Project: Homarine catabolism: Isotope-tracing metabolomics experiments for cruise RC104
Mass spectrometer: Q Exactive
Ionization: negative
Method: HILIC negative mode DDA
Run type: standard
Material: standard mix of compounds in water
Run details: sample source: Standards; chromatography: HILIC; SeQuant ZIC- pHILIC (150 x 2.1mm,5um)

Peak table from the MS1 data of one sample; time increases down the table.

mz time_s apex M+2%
152.9825 762 1.1e4 -
212.0184 763 3.3e4 -
262.9013 763 2.0e4 -
202.0727 763 1.7e4 -
274.9217 763 1.7e4 -
151.0502 763 1.3e4 -
107.0367 763 1.3e4 -
95.0602 763 1.1e4 -
158.0714 763 1.1e4 -
158.0462 763 1.1e4 -
183.0667 763 1.0e4 -
121.0507 764 6.1e4 -
108.0191 764 3.5e4 -
66.0084 764 3.3e4 -
114.0184 764 3.0e4 -
90.0084 764 2.7e4 -
269.0435 764 2.5e4 -
160.0507 764 2.4e4 -
152.0455 764 2.3e4 -
307.0277 764 2.1e4 -
316.9013 764 2.1e4 -
123.0188 764 2.0e4 -
164.0456 764 1.9e4 -
161.0458 764 1.8e4 -
198.0779 764 1.8e4 -
156.0557 764 1.7e4 -
216.0884 764 1.6e4 -
300.9238 764 1.6e4 -
119.0237 764 1.5e4 -
322.9181 764 1.5e4 -
98.0347 764 1.4e4 -
127.0501 764 1.3e4 -
190.0725 764 1.2e4 -
250.8937 766 1.3e4 -
212.0264 766 1.2e4 -
211.2799 767 4.9e4 -
147.0286 767 2.2e4 -
231.9676 767 1.4e4 -
61.0142 768 2.6e4 -
298.9032 768 2.4e4 -
109.0758 768 1.7e4 -
174.0663 768 1.5e4 -
194.9692 768 1.3e4 -
100.0027 768 1.2e4 -
164.9385 770 4.0e4 -
258.9440 770 2.5e4 -
248.9650 770 1.9e4 -
289.0297 770 1.9e4 -
117.3453 771 3.4e4 -
116.6921 771 3.1e4 -
215.0821 771 2.4e4 -
257.9472 771 2.3e4 -
61.0016 771 2.1e4 -
196.9912 771 2.0e4 -
203.9283 771 1.8e4 -
254.9822 771 1.6e4 -
139.0001 772 4.0e4 -
61.0364 772 2.9e4 -
214.9892 772 2.9e4 -
211.9121 772 2.1e4 -
274.9089 772 1.7e4 -
139.9744 772 1.0e4 -
192.9717 773 5.8e4 -
230.9669 773 4.4e4 -
212.2372 773 3.1e4 -
288.9577 773 2.6e4 -
61.0028 773 2.5e4 -
158.9958 773 2.1e4 -
141.0003 774 7.4e4 -
61.0359 774 5.5e4 -
221.1540 774 2.0e4 -
118.0034 774 1.4e4 -
211.9128 775 2.6e4 -
788.9238 775 2.4e4 -
262.9013 775 2.3e4 -
338.8957 775 2.1e4 -
147.0289 775 1.7e4 -
117.0380 775 1.5e4 -
302.9215 775 1.5e4 -
271.1048 777 6.1e4 -
116.9949 777 3.1e4 -
264.9428 777 1.9e4 -
117.0425 777 1.7e4 -
112.0391 777 1.7e4 -
157.9998 777 1.6e4 -
116.9980 777 1.3e4 -
111.0551 778 5.4e4 -
97.0394 778 5.4e4 -
162.0663 778 4.0e4 -
165.0771 778 2.2e4 -
150.0298 778 2.0e4 -
152.0455 778 1.7e4 -
61.0032 778 1.6e4 -
157.0509 779 7.1e4 -
107.0238 779 7.0e4 -
159.0667 779 6.9e4 -
133.0508 779 6.9e4 -
171.0668 779 6.8e4 -
186.0777 779 5.2e4 -
175.0617 779 4.9e4 -
125.0344 779 4.8e4 -
144.0556 779 4.7e4 -
147.0665 779 4.6e4 -
66.0084 779 4.5e4 -
65.9972 779 4.4e4 -
90.0085 779 4.3e4 -
93.0081 779 4.2e4 -
121.0395 779 4.0e4 -
189.0774 779 3.8e4 -
149.0458 779 3.7e4 -
177.0773 779 3.4e4 -
146.0713 779 3.3e4 -
134.0712 779 3.1e4 -
172.0619 779 3.1e4 -
119.0242 779 2.7e4 -
133.0396 779 2.5e4 -
116.0241 779 2.5e4 -
322.9180 779 2.3e4 -
120.0191 779 2.2e4 -
240.0196 779 2.0e4 -
138.0297 779 1.9e4 -
84.0190 779 1.6e4 -
207.9525 780 4.6e4 -
200.9711 780 2.2e4 -
61.0203 780 1.4e4 -
114.9328 780 1.2e4 -
61.0360 781 3.5e4 -
146.0965 781 1.6e4 -
300.9237 781 1.4e4 -
78.9176 781 1.3e4 -
115.0501 781 1.2e4 -
258.9621 781 1.1e4 -
194.9694 781 1.1e4 -
241.0120 783 2.4e4 -
117.0908 783 1.8e4 -
114.9851 783 1.6e4 -
203.9283 783 1.6e4 -
294.9740 783 1.3e4 -
172.9570 783 1.3e4 -
184.9935 784 4.3e4 -
278.9963 784 2.5e4 -
260.9984 784 1.8e4 -
227.9362 784 1.4e4 -
274.9446 784 1.4e4 -
242.9842 785 1.7e4 -
190.0725 785 1.4e4 -
157.0510 786 4.0e4 -
241.9228 786 2.1e4 -
304.8862 786 2.0e4 -
150.9370 786 1.3e4 -
139.0502 786 1.1e4 -
166.9514 786 1.1e4 -
161.0823 786 1.1e4 -
332.8788 786 1.1e4 -
108.0191 788 3.6e4 -
123.0188 788 1.8e4 -
98.0346 788 1.6e4 -
160.0619 788 1.1e4 -
184.0066 788 1.1e4 -
150.9584 789 4.9e4 -
130.0399 789 4.6e4 -
187.0618 789 2.3e4 -
267.9024 789 1.8e4 -
199.9564 789 1.6e4 -
157.0103 789 1.1e4 -
261.9130 790 1.9e4 -
135.0300 790 1.7e4 -
254.9125 790 1.6e4 -
291.8966 790 1.3e4 -
306.8996 792 1.7e4 -
135.0347 792 1.4e4 -
357.8947 792 1.2e4 -
61.0167 794 6.6e4 -
91.0208 794 5.2e4 -
214.9331 794 4.6e4 -
256.9464 795 4.6e4 -
211.2801 795 4.1e4 -
240.9459 795 1.5e4 -
224.9271 795 1.4e4 -
286.8883 797 1.6e4 -
263.4019 797 1.5e4 -
357.8685 797 1.1e4 -
215.0093 798 5.7e4 -
149.9616 798 4.6e4 -
61.9980 798 2.4e4 -
92.9743 798 1.4e4 -
282.8977 798 1.3e4 -
61.0008 799 7.2e4 -
136.0505 801 6.8e4 -
131.0351 801 5.3e4 -
157.0510 801 4.6e4 -
159.0666 801 4.3e4 -
121.0282 801 3.3e4 -
161.0459 801 2.0e4 -
190.0726 801 1.3e4 -
340.9162 801 1.2e4 -
112.9980 801 1.2e4 -
187.9299 802 1.7e4 -
194.9051 802 1.1e4 -
193.9724 803 1.8e4 -
